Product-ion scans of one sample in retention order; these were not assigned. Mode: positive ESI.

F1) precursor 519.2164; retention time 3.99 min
1) 62.9821:119
2) 87.9771:784
3) 127.9698:17
4) 152.9648:222
5) 271.1028:702
6) 272.1062:65
7) 289.1149:17
8) 293.0845:962
9) 294.0889:80
10) 311.0948:999
11) 312.0975:63
12) 324.7429:13
13) 418.4772:13

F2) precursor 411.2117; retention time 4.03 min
1) 62.9822:238
2) 64.9776:20
3) 175.1815:25
4) 411.2113:999

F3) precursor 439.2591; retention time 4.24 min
1) 71.0858:26
2) 214.1118:100
3) 232.1219:899
4) 250.1326:353
5) 251.1389:24
6) 257.1173:80
7) 275.1277:335
8) 293.1386:46
9) 353.2484:104
10) 371.2582:999
11) 372.2631:108
12) 389.2685:234
13) 390.2731:37
14) 414.2684:37

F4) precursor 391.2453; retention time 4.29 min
1) 77.9185:127
2) 134.9092:136
3) 146.0512:144
4) 335.7832:164
5) 391.2500:999

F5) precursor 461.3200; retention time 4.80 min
1) 58.9929:41
2) 68.0676:39
3) 75.0265:418
4) 92.0531:75
5) 159.8712:40
6) 179.2215:47
7) 317.2280:82
8) 335.2383:102
9) 378.9523:54
10) 444.2960:91
11) 461.3256:999

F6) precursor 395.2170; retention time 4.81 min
1) 52.5330:18
2) 52.7402:19
3) 62.6389:19
4) 62.9821:442
5) 69.6623:21
6) 131.6546:24
7) 160.5282:25
8) 189.2907:32
9) 190.1035:28
10) 340.4926:29
11) 395.2169:999

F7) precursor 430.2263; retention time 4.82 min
1) 56.9133:32
2) 57.9009:30
3) 68.9061:36
4) 92.9751:35
5) 131.0298:42
6) 196.1899:34
7) 389.2031:178
8) 407.2096:717
9) 408.2156:62
10) 425.2208:999
11) 426.2283:74

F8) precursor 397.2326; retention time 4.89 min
1) 62.9821:369
2) 73.0213:23
3) 75.9938:21
4) 175.1939:24
5) 326.0773:29
6) 332.1561:23
7) 362.7552:24
8) 369.2836:25
9) 397.2324:999

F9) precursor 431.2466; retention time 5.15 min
1) 69.0978:68
2) 77.8736:83
3) 83.0051:80
4) 175.9940:100
5) 263.7126:82
6) 413.2353:175
7) 431.2435:999

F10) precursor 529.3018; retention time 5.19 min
1) 93.0942:20
2) 124.0756:39
3) 180.1018:625
4) 187.1500:27
5) 203.0809:30
6) 221.0915:31
7) 303.1699:150
8) 334.1382:244
9) 384.9228:25
10) 404.2178:999
11) 404.2723:35
12) 405.2193:109

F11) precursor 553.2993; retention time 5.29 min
1) 103.0931:34
2) 123.0004:32
3) 148.0732:223
4) 202.0835:999
5) 203.0869:50
6) 327.1684:268
7) 350.8283:39
8) 358.2443:45
9) 533.3486:35

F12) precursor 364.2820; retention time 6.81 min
1) 94.9333:31
2) 98.9239:36
3) 99.8742:35
4) 113.1005:34
5) 130.0970:37
6) 322.3362:36
7) 364.2821:999

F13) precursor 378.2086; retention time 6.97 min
1) 193.7720:60
2) 335.1664:363
3) 337.1821:999
4) 338.1840:83
5) 355.1927:631
6) 356.1920:81

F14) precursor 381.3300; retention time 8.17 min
1) 60.9575:53
2) 62.0323:52
3) 118.1614:61
4) 129.0474:137
5) 145.0423:86
6) 146.0533:62
7) 381.3285:999

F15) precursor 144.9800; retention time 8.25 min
1) 62.9294:211
2) 80.9393:10
3) 103.9555:154
4) 121.9660:999
5) 122.9697:12
6) 144.9820:32

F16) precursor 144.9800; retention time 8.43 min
1) 62.9294:199
2) 103.9555:158
3) 121.9660:999
4) 122.9697:13
5) 144.9821:32

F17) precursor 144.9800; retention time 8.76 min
1) 62.9294:203
2) 80.9394:10
3) 103.9555:165
4) 121.9660:999
5) 122.9697:14
6) 144.9820:27

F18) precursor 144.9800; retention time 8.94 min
1) 62.9294:192
2) 103.9555:134
3) 121.9660:999
4) 122.9697:15
5) 144.9820:31

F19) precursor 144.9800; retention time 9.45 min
1) 62.9294:191
2) 103.9555:136
3) 121.9661:999
4) 144.9822:38

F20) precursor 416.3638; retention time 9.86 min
1) 150.0677:130
2) 151.0754:999
3) 173.8456:57
4) 176.1168:65
5) 177.0916:92
6) 191.1071:316
7) 416.3628:625

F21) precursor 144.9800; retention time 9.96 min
1) 62.9294:194
2) 103.9555:104
3) 120.9651:15
4) 121.9661:999
5) 144.9819:45

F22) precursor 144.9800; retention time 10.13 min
1) 62.9294:187
2) 103.9554:114
3) 121.9660:999
4) 122.9695:14
5) 144.9822:29

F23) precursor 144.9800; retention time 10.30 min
1) 62.9294:202
2) 80.9394:10
3) 103.9555:134
4) 121.9660:999
5) 122.9696:14
6) 144.9821:34

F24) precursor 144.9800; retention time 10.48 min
1) 62.9294:186
2) 103.9555:133
3) 121.9661:999
4) 122.9696:14
5) 144.9820:33

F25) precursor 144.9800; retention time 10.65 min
1) 62.9295:177
2) 103.9556:119
3) 121.9662:999
4) 122.9697:16
5) 144.9821:33

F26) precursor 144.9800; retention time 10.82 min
1) 62.9294:205
2) 103.9555:129
3) 121.9661:999
4) 122.9698:13
5) 144.9821:34

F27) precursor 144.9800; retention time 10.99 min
1) 62.9294:192
2) 103.9555:118
3) 121.9660:999
4) 122.9698:13
5) 144.9821:39

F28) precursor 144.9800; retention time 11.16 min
1) 62.9294:187
2) 103.9555:122
3) 121.9660:999
4) 122.9696:16
5) 144.9821:37

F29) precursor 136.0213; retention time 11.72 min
1) 109.0759:22
2) 136.0213:999

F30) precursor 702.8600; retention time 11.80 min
1) 90.9766:578
2) 91.9092:14
3) 158.9640:621
4) 226.9514:999
5) 275.2049:14
6) 294.9391:21
7) 331.9657:13
8) 362.9273:102
9) 430.9162:16
10) 447.4781:15

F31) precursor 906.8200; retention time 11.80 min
1) 61.0606:23
2) 71.0015:25
3) 90.9765:537
4) 158.9640:516
5) 220.1719:33
6) 226.9514:999
7) 294.9385:38
8) 362.9251:119
9) 383.1938:31
10) 430.9144:117
11) 443.4457:36
12) 590.5559:34
13) 621.1398:30

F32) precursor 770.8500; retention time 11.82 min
1) 88.0550:23
2) 90.9766:526
3) 158.9641:589
4) 226.9289:34
5) 226.9514:999
6) 362.9265:135
7) 430.9158:35

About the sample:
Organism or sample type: Rattus
MS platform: Q Exactive
Preparation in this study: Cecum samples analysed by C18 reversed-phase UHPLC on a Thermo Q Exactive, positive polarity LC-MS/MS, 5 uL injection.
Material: cecum
Method: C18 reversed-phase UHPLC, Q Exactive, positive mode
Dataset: SEED - Rat Cecum
